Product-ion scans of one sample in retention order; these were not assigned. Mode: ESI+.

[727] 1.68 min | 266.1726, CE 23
m/e = 93.028,216.012,228.968,266.173
relative abundance = 5,6,9,999

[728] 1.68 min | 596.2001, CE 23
m/e = 596.200
relative abundance = 999

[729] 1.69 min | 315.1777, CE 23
m/e = 50.016,58.001,80.948,91.946,98.897,142.867,267.849,315.178
relative abundance = 9,9,15,10,9,8,9,999

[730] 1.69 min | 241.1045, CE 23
m/e = 115.942,142.937,166.060,198.040,223.094,241.105
relative abundance = 41,38,50,41,41,999

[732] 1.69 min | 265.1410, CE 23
m/e = 69.020,72.910,80.948,209.850,258.252,265.141
relative abundance = 17,19,22,15,17,999

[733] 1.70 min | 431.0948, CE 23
m/e = 80.948,119.939,196.866,254.823,274.099,361.026,383.817,422.865,431.094
relative abundance = 39,23,25,35,104,42,23,23,999

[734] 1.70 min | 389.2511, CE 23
m/e = 78.901,80.042,85.060,168.856,311.137,378.195,389.251
relative abundance = 16,19,17,14,100,20,999

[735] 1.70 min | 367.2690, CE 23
m/e = 59.049,70.947,124.009,139.173,144.147,160.043,208.098,217.064,228.962,229.056,335.107,367.267
relative abundance = 152,170,175,181,161,999,244,198,198,160,280,325

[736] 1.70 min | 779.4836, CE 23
m/e = 162.955,241.881,372.738,390.240,428.699,430.698,432.695,488.657,490.653,546.610,548.611
relative abundance = 279,269,418,280,370,999,904,453,306,414,678

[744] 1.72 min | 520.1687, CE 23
m/e = 118.919,133.086,150.089,184.994,202.090,289.740,520.169
relative abundance = 14,26,14,14,29,14,999

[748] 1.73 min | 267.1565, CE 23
m/e = 62.982,107.049,202.090,225.214,267.157
relative abundance = 67,36,35,22,999

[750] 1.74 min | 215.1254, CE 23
m/e = 215.070,215.091,215.125
relative abundance = 28,24,999

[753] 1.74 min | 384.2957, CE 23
m/e = 70.965,202.090,316.735
relative abundance = 455,999,450

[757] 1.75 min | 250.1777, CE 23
m/e = 171.141,190.185,250.177
relative abundance = 13,13,999

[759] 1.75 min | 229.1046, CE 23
m/e = 54.050,98.006,109.101,155.107,173.117,229.105
relative abundance = 15,18,49,38,22,999

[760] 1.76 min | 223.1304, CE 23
m/e = 88.978,98.984,102.088,112.022,127.964,160.976,163.148,223.131
relative abundance = 31,31,25,30,27,36,31,999

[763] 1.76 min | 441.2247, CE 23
m/e = 61.087,62.983,66.968,158.002,228.964,319.145,441.224
relative abundance = 19,22,18,19,23,20,999

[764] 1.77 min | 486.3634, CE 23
m/e = 95.862,98.909,124.044,126.052,228.967,254.824,453.980
relative abundance = 589,606,540,599,828,999,654

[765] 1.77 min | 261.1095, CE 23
m/e = 56.050,57.070,67.075,104.137,121.836,141.102,169.981,202.066,221.270,245.016,261.110
relative abundance = 7,8,6,7,8,8,7,14,8,8,999

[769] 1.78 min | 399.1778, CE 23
m/e = 84.081,87.933,108.077,180.931,194.057,296.774,320.871,380.347,399.177
relative abundance = 19,18,19,19,18,17,21,18,999

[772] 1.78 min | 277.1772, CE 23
m/e = 139.901,153.130,252.769,272.020,277.178
relative abundance = 17,13,13,13,999

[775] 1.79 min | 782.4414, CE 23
m/e = 120.859,196.867,197.008,198.863,198.880,209.266,228.963,254.824,256.821,257.088,258.819,267.898,281.988,312.782,314.779,316.777,370.741,372.738,374.735,376.731,381.096,428.700,430.696,432.693,434.691,488.655,490.653,546.612,548.611,550.608,604.572,606.568,608.566,664.528,666.528
relative abundance = 53,60,60,76,63,54,101,125,282,64,116,59,54,93,175,59,67,375,269,63,53,176,747,999,233,418,755,266,711,500,65,352,266,79,91

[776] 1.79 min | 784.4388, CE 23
m/e = 123.118,228.963,256.820,258.818,312.783,314.780,316.777,357.037,372.740,374.736,376.733,428.701,430.697,432.693,434.690,436.687,488.656,490.652,492.650,548.611,550.607,552.606,606.568,608.567,610.563,628.608
relative abundance = 78,115,360,180,86,124,159,68,197,293,111,86,355,999,539,112,181,653,580,476,660,281,127,206,183,62

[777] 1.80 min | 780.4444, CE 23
m/e = 114.907,169.950,196.866,202.090,245.183,254.825,256.821,305.289,311.025,312.783,314.779,334.310,370.742,372.739,374.737,382.898,428.700,430.696,432.693,486.658,488.655,490.652,542.948,544.616,546.614,548.610,604.573,606.567,664.528
relative abundance = 52,50,73,86,55,158,231,49,57,123,145,52,149,230,99,46,336,999,550,102,694,460,50,94,579,577,191,235,154

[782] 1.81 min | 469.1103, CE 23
m/e = 88.099,364.859,395.681,406.775,469.111
relative abundance = 37,34,39,39,999

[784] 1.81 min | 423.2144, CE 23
m/e = 203.086,240.147,253.000,423.209
relative abundance = 42,25,29,999

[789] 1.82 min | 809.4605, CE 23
m/e = 116.134,218.941,228.965,254.824,256.821,257.311,258.819,314.778,372.740,374.737,430.699,432.695,434.690,457.716,459.714,488.656,490.652,515.674,517.672,548.610,550.606,575.630,577.627,606.570,608.568,633.587,666.523
relative abundance = 213,186,311,295,611,206,306,226,707,480,615,644,343,411,661,702,999,543,574,560,314,530,326,523,364,243,226

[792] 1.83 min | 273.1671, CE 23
m/e = 273.092,273.110,273.129,273.167
relative abundance = 11,13,25,999

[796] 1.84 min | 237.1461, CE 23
m/e = 80.904,187.838,193.049,201.164,219.138,219.174,220.918,237.146
relative abundance = 19,21,35,24,23,36,22,999

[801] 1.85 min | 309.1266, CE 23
m/e = 129.991,174.058,177.102,217.238,228.966,263.122,291.158,309.129
relative abundance = 23,245,37,23,41,76,28,999

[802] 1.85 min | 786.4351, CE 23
m/e = 82.945,103.080,130.847,172.150,198.037,256.821,258.819,290.090,316.776,374.737,430.698,432.695,434.691,436.689,490.653,510.505,548.611,550.607,552.606,554.598,610.565,758.412
relative abundance = 228,159,152,152,169,220,212,150,204,163,158,527,999,419,333,143,300,622,595,189,270,155

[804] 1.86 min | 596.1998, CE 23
m/e = 596.200
relative abundance = 999

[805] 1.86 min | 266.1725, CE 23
m/e = 84.939,166.850,184.965,228.965,258.986,266.172
relative abundance = 5,5,6,11,6,999

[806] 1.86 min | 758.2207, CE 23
m/e = 129.849,149.045,202.090,221.085,224.150,225.044,239.094,278.820,281.051,289.972,299.062,341.019,355.070,359.029,369.125,375.347,415.036,429.089,434.130,503.108,547.033,758.227
relative abundance = 52,147,108,202,48,69,285,59,542,58,999,163,590,370,71,55,484,636,60,648,56,91

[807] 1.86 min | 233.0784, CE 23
m/e = 59.049,62.982,233.078
relative abundance = 29,52,999

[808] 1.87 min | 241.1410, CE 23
m/e = 93.027,166.060,204.129,209.115,241.141
relative abundance = 60,56,52,192,999

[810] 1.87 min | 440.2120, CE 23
m/e = 53.949,76.986,87.124,154.831,225.191,403.910,440.212
relative abundance = 8,8,8,8,7,9,999

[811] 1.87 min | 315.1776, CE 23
m/e = 53.914,108.043,160.798,277.065,315.177
relative abundance = 14,14,17,14,999

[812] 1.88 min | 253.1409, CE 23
m/e = 65.078,79.064,141.932,154.906,219.219,221.116,228.967,235.169,253.141
relative abundance = 19,26,20,19,22,23,31,34,999

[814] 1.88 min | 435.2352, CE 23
m/e = 52.074,87.031,190.817,196.089,249.158,305.381,435.236
relative abundance = 19,20,19,22,23,21,999

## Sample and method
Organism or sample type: Homo sapiens
Mass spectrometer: Thermo Orbitrap Exploris 240
This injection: strain: HFF-hTERT fibroblasts; material: cultured fibroblast cells; treatment: HCMV infection (TB40/E-GFP); time: 72 hours post infection; chromatography: Reversed phase; Phenomenex Kinetex C18 (100 x 2.1mm,2.6um)
Dataset: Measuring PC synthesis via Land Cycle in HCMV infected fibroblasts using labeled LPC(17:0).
